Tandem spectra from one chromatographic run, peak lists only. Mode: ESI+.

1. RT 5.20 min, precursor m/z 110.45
55.0524 : 0.022 | 56.9401 : 0.041 | 58.0642 : 1.000 | 59.0719 : 0.237 | 62.9286 : 0.035 | 65.0373 : 0.042 | 72.9371 : 0.029 | 77.0370 : 0.033 | 93.0405 : 0.033 | 93.0432 : 0.033

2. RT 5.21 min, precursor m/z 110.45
55.0535 : 0.021 | 55.9329 : 0.021 | 56.9422 : 0.041 | 58.0642 : 1.000 | 59.0708 : 0.208 | 62.9275 : 0.033 | 65.0362 : 0.054 | 77.0358 : 0.040 | 77.0383 : 0.029 | 93.0432 : 0.027

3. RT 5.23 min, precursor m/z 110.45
55.0514 : 0.022 | 55.0534 : 0.021 | 55.9329 : 0.026 | 56.9411 : 0.033 | 58.0641 : 1.000 | 59.0719 : 0.237 | 62.9263 : 0.028 | 65.0373 : 0.065 | 77.0382 : 0.042 | 93.0432 : 0.031

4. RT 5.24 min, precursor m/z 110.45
56.9411 : 0.038 | 58.0641 : 1.000 | 59.0719 : 0.284 | 62.9263 : 0.033 | 62.9286 : 0.036 | 65.0373 : 0.056 | 70.0634 : 0.025 | 77.0358 : 0.040 | 93.0405 : 0.037 | 93.0445 : 0.052

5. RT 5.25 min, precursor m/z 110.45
55.0525 : 0.027 | 55.9309 : 0.030 | 56.9401 : 0.037 | 58.0642 : 1.000 | 59.0730 : 0.229 | 62.9275 : 0.035 | 65.0362 : 0.054 | 72.9359 : 0.028 | 77.0371 : 0.032 | 93.0419 : 0.041

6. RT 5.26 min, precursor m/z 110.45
55.9330 : 0.030 | 56.9412 : 0.032 | 58.0642 : 1.000 | 59.0730 : 0.196 | 62.9286 : 0.026 | 65.0373 : 0.050 | 65.0407 : 0.024 | 77.0383 : 0.026 | 93.0419 : 0.026 | 93.0446 : 0.033

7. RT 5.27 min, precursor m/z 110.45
55.9340 : 0.026 | 56.9422 : 0.031 | 58.0642 : 1.000 | 59.0719 : 0.237 | 62.9286 : 0.030 | 65.0373 : 0.050 | 66.0306 : 0.022 | 77.0383 : 0.026 | 93.0419 : 0.029 | 93.0446 : 0.040

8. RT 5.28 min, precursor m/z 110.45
55.9319 : 0.026 | 56.9411 : 0.040 | 56.9433 : 0.026 | 58.0642 : 1.000 | 59.0730 : 0.222 | 65.0362 : 0.057 | 65.0385 : 0.048 | 72.9347 : 0.028 | 77.0358 : 0.027 | 93.0432 : 0.039

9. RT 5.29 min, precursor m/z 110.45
55.0524 : 0.024 | 56.9401 : 0.041 | 58.0642 : 1.000 | 59.0719 : 0.263 | 62.9275 : 0.031 | 65.0362 : 0.055 | 65.0407 : 0.026 | 77.0383 : 0.033 | 79.0510 : 0.022 | 93.0432 : 0.030

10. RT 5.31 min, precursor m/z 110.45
55.0535 : 0.026 | 56.9401 : 0.023 | 58.0642 : 1.000 | 59.0708 : 0.205 | 62.9275 : 0.027 | 65.0373 : 0.043 | 77.0358 : 0.021 | 93.0405 : 0.022 | 93.0446 : 0.029

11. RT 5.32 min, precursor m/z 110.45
55.0525 : 0.023 | 56.9401 : 0.030 | 58.0642 : 1.000 | 59.0709 : 0.227 | 62.9297 : 0.023 | 65.0374 : 0.051 | 77.0371 : 0.027 | 93.0433 : 0.034

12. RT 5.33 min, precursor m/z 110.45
55.0514 : 0.023 | 56.9401 : 0.030 | 58.0642 : 1.000 | 59.0709 : 0.260 | 62.9264 : 0.025 | 65.0374 : 0.051 | 72.9360 : 0.023 | 77.0383 : 0.033 | 93.0419 : 0.026 | 93.0446 : 0.027

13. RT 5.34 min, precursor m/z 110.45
55.9329 : 0.025 | 56.9401 : 0.035 | 56.9422 : 0.031 | 58.0642 : 1.000 | 59.0719 : 0.218 | 62.9286 : 0.026 | 65.0362 : 0.049 | 65.0385 : 0.046 | 77.0358 : 0.033 | 93.0432 : 0.026

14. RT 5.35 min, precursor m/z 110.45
55.9329 : 0.023 | 56.9401 : 0.025 | 56.9422 : 0.029 | 58.0642 : 1.000 | 59.0719 : 0.234 | 62.9275 : 0.023 | 65.0351 : 0.043 | 65.0373 : 0.058 | 77.0358 : 0.030 | 77.0383 : 0.029

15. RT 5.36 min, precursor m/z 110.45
55.0535 : 0.031 | 56.9401 : 0.034 | 58.0642 : 1.000 | 59.0719 : 0.232 | 62.9275 : 0.027 | 65.0351 : 0.035 | 65.0374 : 0.065 | 77.0383 : 0.031 | 93.0433 : 0.025

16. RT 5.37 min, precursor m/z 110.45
55.0535 : 0.034 | 56.9412 : 0.029 | 58.0642 : 1.000 | 59.0719 : 0.277 | 62.9275 : 0.036 | 65.0362 : 0.059 | 77.0359 : 0.031 | 77.0396 : 0.028 | 91.0554 : 0.020 | 93.0433 : 0.035

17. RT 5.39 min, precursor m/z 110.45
55.0524 : 0.024 | 56.9390 : 0.028 | 56.9411 : 0.026 | 58.0642 : 1.000 | 59.0719 : 0.198 | 65.0362 : 0.058 | 65.0385 : 0.051 | 77.0358 : 0.026 | 77.0383 : 0.028 | 93.0432 : 0.029

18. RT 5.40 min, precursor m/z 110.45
55.0556 : 0.021 | 56.9401 : 0.028 | 58.0642 : 1.000 | 59.0719 : 0.223 | 65.0373 : 0.045 | 77.0370 : 0.058 | 77.0395 : 0.023 | 79.0510 : 0.025 | 93.0405 : 0.022 | 93.0432 : 0.023

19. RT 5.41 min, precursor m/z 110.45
55.0535 : 0.022 | 55.9329 : 0.030 | 56.9411 : 0.023 | 58.0642 : 1.000 | 59.0719 : 0.276 | 65.0373 : 0.045 | 65.0396 : 0.037 | 72.9347 : 0.021 | 77.0395 : 0.024 | 93.0432 : 0.033

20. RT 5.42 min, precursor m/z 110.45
55.0535 : 0.023 | 56.9411 : 0.025 | 58.0642 : 1.000 | 59.0719 : 0.225 | 62.9275 : 0.026 | 65.0351 : 0.038 | 65.0373 : 0.040 | 72.9347 : 0.024 | 77.0370 : 0.028 | 93.0432 : 0.030

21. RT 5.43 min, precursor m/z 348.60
89.0584 : 1.000 | 89.0610 : 0.445 | 133.0804 : 0.549 | 133.0869 : 0.428 | 203.0494 : 0.380 | 326.9691 : 0.374 | 327.0681 : 0.366 | 327.0732 : 0.632 | 327.1976 : 0.520 | 339.1377 : 0.399

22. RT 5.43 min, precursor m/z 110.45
55.0535 : 0.022 | 56.9411 : 0.029 | 58.0642 : 1.000 | 59.0719 : 0.227 | 62.9275 : 0.023 | 65.0362 : 0.043 | 65.0385 : 0.056 | 77.0371 : 0.048 | 77.0408 : 0.024 | 93.0433 : 0.031

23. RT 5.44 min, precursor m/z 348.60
89.0571 : 1.000 | 133.0837 : 0.682 | 177.1031 : 0.136 | 177.1087 : 0.174 | 177.1124 : 0.156 | 326.9616 : 0.172 | 327.0784 : 0.343 | 327.2028 : 0.243 | 327.2104 : 0.158 | 339.1404 : 0.168

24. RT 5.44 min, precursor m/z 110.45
55.0545 : 0.021 | 56.9390 : 0.025 | 56.9422 : 0.024 | 58.0642 : 1.000 | 59.0719 : 0.300 | 65.0373 : 0.056 | 66.0340 : 0.020 | 77.0383 : 0.031 | 93.0419 : 0.027 | 93.0446 : 0.020

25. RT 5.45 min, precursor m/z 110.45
56.9401 : 0.031 | 58.0642 : 1.000 | 59.0719 : 0.250 | 62.9286 : 0.027 | 65.0362 : 0.058 | 66.0317 : 0.021 | 67.0543 : 0.023 | 77.0346 : 0.022 | 77.0383 : 0.049 | 93.0432 : 0.032

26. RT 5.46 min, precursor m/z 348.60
89.0571 : 1.000 | 89.0637 : 0.228 | 133.0837 : 0.784 | 133.0885 : 0.279 | 326.9615 : 0.215 | 326.9717 : 0.203 | 327.0758 : 0.210 | 327.0834 : 0.244 | 327.1976 : 0.284 | 327.2027 : 0.359

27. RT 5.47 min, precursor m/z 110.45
56.9401 : 0.025 | 56.9422 : 0.024 | 58.0642 : 1.000 | 59.0719 : 0.223 | 65.0362 : 0.053 | 65.0385 : 0.037 | 77.0358 : 0.033 | 93.0432 : 0.028

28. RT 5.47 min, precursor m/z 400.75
89.0557 : 1.000 | 89.0584 : 0.833 | 133.0837 : 0.765 | 327.0783 : 0.907 | 327.0834 : 0.601 | 375.1806 : 0.738 | 377.1546 : 0.577 | 391.1756 : 0.702 | 393.1800 : 0.754 | 393.1939 : 0.746

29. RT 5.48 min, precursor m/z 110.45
55.0535 : 0.026 | 56.9412 : 0.023 | 58.0642 : 1.000 | 59.0709 : 0.214 | 59.0762 : 0.028 | 65.0351 : 0.040 | 65.0374 : 0.064 | 77.0334 : 0.024 | 77.0359 : 0.027 | 93.0433 : 0.027

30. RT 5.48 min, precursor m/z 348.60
89.0584 : 1.000 | 89.0611 : 0.533 | 133.0837 : 0.875 | 133.0870 : 0.521 | 203.0495 : 0.409 | 327.0734 : 0.463 | 327.0785 : 0.567 | 327.0912 : 0.360 | 327.2003 : 0.587 | 337.1245 : 0.352

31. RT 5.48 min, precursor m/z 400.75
327.0759 : 0.926 | 375.1428 : 0.943 | 383.1709 : 0.661 | 389.1571 : 0.665 | 391.1619 : 0.651 | 391.1702 : 0.853 | 391.1813 : 0.674 | 393.1857 : 1.000 | 397.1540 : 0.735 | 397.1819 : 0.708

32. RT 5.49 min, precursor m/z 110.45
55.0545 : 0.026 | 56.9401 : 0.024 | 56.9422 : 0.021 | 58.0642 : 1.000 | 59.0719 : 0.239 | 65.0374 : 0.058 | 77.0359 : 0.023 | 77.0396 : 0.030 | 93.0446 : 0.030

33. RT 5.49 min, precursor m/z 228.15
55.0525 : 0.700 | 77.0359 : 0.841 | 77.0383 : 0.751 | 83.0495 : 0.549 | 91.0527 : 0.940 | 93.0676 : 0.854 | 107.0464 : 0.562 | 111.0409 : 0.582 | 113.0678 : 1.000 | 165.0526 : 0.685

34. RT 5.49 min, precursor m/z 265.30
72.0419 : 0.541 | 72.0479 : 0.260 | 113.0693 : 1.000 | 129.0611 : 0.412 | 129.0643 : 0.468 | 129.0691 : 0.420 | 140.0621 : 0.164 | 140.0671 : 0.206 | 257.1205 : 0.188 | 257.1318 : 0.157

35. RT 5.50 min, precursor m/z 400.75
89.0571 : 1.000 | 133.0821 : 0.612 | 133.0854 : 0.889 | 327.0759 : 0.929 | 375.1700 : 0.901 | 377.1575 : 0.794 | 389.1543 : 0.612 | 389.1654 : 0.800 | 391.2008 : 0.794 | 393.1941 : 0.806

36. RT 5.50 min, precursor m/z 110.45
56.9401 : 0.026 | 58.0642 : 1.000 | 59.0719 : 0.248 | 65.0362 : 0.059 | 77.0371 : 0.041 | 79.0536 : 0.021 | 93.0419 : 0.025 | 93.0446 : 0.027

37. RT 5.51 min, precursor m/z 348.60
89.0571 : 0.886 | 89.0584 : 0.886 | 89.0611 : 0.544 | 133.0838 : 1.000 | 326.9643 : 0.533 | 327.0735 : 0.549 | 327.0785 : 0.785 | 327.0836 : 0.700 | 331.1686 : 0.591 | 339.1405 : 0.509

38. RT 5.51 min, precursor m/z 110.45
56.9412 : 0.026 | 58.0642 : 1.000 | 59.0719 : 0.310 | 62.9286 : 0.022 | 65.0374 : 0.061 | 70.0658 : 0.021 | 72.9360 : 0.021 | 77.0371 : 0.028 | 86.0948 : 0.031 | 93.0433 : 0.045

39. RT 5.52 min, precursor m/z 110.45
55.0524 : 0.026 | 56.9401 : 0.028 | 58.0642 : 1.000 | 59.0719 : 0.239 | 65.0373 : 0.065 | 77.0358 : 0.025 | 77.0407 : 0.028 | 93.0392 : 0.021 | 93.0419 : 0.029

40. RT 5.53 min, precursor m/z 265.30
72.0431 : 0.577 | 113.0692 : 1.000 | 114.0700 : 0.082 | 127.0452 : 0.097 | 127.0483 : 0.103 | 129.0626 : 0.404 | 129.0658 : 0.383 | 129.0722 : 0.106 | 257.1249 : 0.119 | 257.1294 : 0.084

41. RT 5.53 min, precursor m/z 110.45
56.9390 : 0.021 | 58.0642 : 1.000 | 59.0697 : 0.165 | 59.0719 : 0.208 | 62.9286 : 0.027 | 65.0362 : 0.075 | 70.0646 : 0.021 | 77.0370 : 0.035 | 77.0407 : 0.022 | 93.0432 : 0.030

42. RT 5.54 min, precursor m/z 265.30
72.0419 : 0.599 | 88.0386 : 0.061 | 113.0692 : 1.000 | 114.0685 : 0.095 | 114.0730 : 0.077 | 127.0483 : 0.133 | 127.0515 : 0.121 | 129.0642 : 0.415 | 257.1204 : 0.108 | 257.1249 : 0.107

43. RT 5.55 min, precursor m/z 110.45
55.0535 : 0.035 | 58.0642 : 1.000 | 59.0719 : 0.249 | 62.9275 : 0.020 | 65.0362 : 0.065 | 72.9360 : 0.024 | 77.0371 : 0.023 | 93.0433 : 0.037

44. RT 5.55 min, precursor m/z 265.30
72.0420 : 0.798 | 73.0511 : 0.049 | 113.0693 : 1.000 | 114.0716 : 0.079 | 127.0469 : 0.097 | 127.0516 : 0.049 | 129.0643 : 0.453 | 140.0671 : 0.049 | 257.1206 : 0.124 | 257.1251 : 0.111

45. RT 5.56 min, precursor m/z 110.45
55.0525 : 0.022 | 56.9401 : 0.022 | 58.0642 : 1.000 | 59.0719 : 0.245 | 65.0374 : 0.053 | 70.0635 : 0.022 | 77.0383 : 0.028 | 93.0419 : 0.033 | 93.0447 : 0.029

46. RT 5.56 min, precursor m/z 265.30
72.0431 : 0.595 | 99.0324 : 0.054 | 113.0693 : 1.000 | 114.0686 : 0.047 | 114.0716 : 0.073 | 127.0484 : 0.065 | 127.0516 : 0.056 | 129.0627 : 0.309 | 129.0675 : 0.282 | 257.1228 : 0.086

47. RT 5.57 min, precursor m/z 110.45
55.0525 : 0.026 | 56.9401 : 0.025 | 56.9422 : 0.021 | 58.0642 : 1.000 | 59.0719 : 0.253 | 65.0374 : 0.056 | 67.0532 : 0.022 | 77.0359 : 0.027 | 77.0396 : 0.025 | 93.0433 : 0.037

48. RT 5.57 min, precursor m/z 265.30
72.0431 : 0.813 | 73.0511 : 0.046 | 113.0693 : 1.000 | 114.0716 : 0.061 | 127.0484 : 0.092 | 129.0643 : 0.443 | 129.0723 : 0.077 | 257.1183 : 0.083 | 257.1228 : 0.093 | 257.1295 : 0.117

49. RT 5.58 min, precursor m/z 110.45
55.0535 : 0.025 | 56.9401 : 0.025 | 58.0642 : 1.000 | 59.0676 : 0.036 | 59.0719 : 0.282 | 65.0374 : 0.055 | 72.9360 : 0.022 | 77.0346 : 0.022 | 77.0371 : 0.026 | 93.0433 : 0.034

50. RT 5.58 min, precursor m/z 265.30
72.0431 : 0.679 | 73.0499 : 0.056 | 88.0373 : 0.087 | 113.0693 : 1.000 | 114.0716 : 0.072 | 127.0452 : 0.081 | 127.0484 : 0.093 | 129.0643 : 0.501 | 257.1205 : 0.122 | 257.1250 : 0.135

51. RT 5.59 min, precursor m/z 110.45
51.0210 : 0.023 | 58.0642 : 1.000 | 59.0719 : 0.219 | 62.9286 : 0.022 | 65.0362 : 0.047 | 65.0385 : 0.036 | 70.0635 : 0.023 | 77.0358 : 0.026 | 77.0383 : 0.023 | 93.0432 : 0.027

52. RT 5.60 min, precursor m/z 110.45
56.9411 : 0.023 | 58.0642 : 1.000 | 59.0719 : 0.259 | 65.0373 : 0.060 | 77.0358 : 0.030 | 77.0383 : 0.031 | 93.0446 : 0.033

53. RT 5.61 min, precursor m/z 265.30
72.0431 : 0.713 | 113.0692 : 1.000 | 127.0420 : 0.078 | 127.0467 : 0.090 | 127.0531 : 0.115 | 129.0626 : 0.427 | 129.0658 : 0.334 | 130.0661 : 0.061 | 140.0653 : 0.061 | 257.1226 : 0.130

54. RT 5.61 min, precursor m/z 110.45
51.0221 : 0.020 | 55.0535 : 0.024 | 58.0642 : 1.000 | 59.0719 : 0.239 | 65.0362 : 0.047 | 69.0438 : 0.028 | 77.0358 : 0.022 | 77.0383 : 0.022 | 93.0406 : 0.029 | 93.0446 : 0.023

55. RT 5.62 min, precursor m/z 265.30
72.0431 : 0.646 | 88.0386 : 0.075 | 113.0693 : 1.000 | 127.0468 : 0.119 | 129.0643 : 0.447 | 129.0706 : 0.161 | 140.0637 : 0.095 | 140.0670 : 0.078 | 257.1227 : 0.149 | 257.1295 : 0.076

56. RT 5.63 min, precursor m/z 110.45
51.0231 : 0.023 | 55.0525 : 0.025 | 58.0642 : 1.000 | 59.0719 : 0.243 | 65.0373 : 0.088 | 70.0647 : 0.022 | 77.0383 : 0.028 | 93.0433 : 0.043

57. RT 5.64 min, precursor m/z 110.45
55.0524 : 0.020 | 56.9411 : 0.022 | 58.0642 : 1.000 | 59.0719 : 0.256 | 65.0373 : 0.056 | 77.0358 : 0.037 | 93.0405 : 0.024 | 93.0432 : 0.031

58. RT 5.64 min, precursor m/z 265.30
72.0431 : 0.850 | 88.0360 : 0.180 | 113.0692 : 1.000 | 113.0797 : 0.163 | 114.0716 : 0.148 | 127.0468 : 0.135 | 129.0611 : 0.492 | 129.0642 : 0.546 | 140.0620 : 0.117 | 257.1249 : 0.142

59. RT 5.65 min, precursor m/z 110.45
55.0514 : 0.022 | 56.9411 : 0.020 | 58.0642 : 1.000 | 59.0719 : 0.205 | 62.9286 : 0.021 | 65.0373 : 0.058 | 77.0370 : 0.027 | 93.0419 : 0.034

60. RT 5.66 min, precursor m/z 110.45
55.0525 : 0.022 | 56.9401 : 0.020 | 58.0642 : 1.000 | 59.0730 : 0.236 | 65.0362 : 0.057 | 65.0385 : 0.037 | 77.0358 : 0.032 | 77.0383 : 0.024 | 93.0433 : 0.021

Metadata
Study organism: Water
Preparation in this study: Passive sampler HLB disks freeze-dried, spiked with isotope-labelled standards, extracted with acetone, exchanged to methanol; reversed-phase LC-HRMS, pre-defined or in-house method.
Sample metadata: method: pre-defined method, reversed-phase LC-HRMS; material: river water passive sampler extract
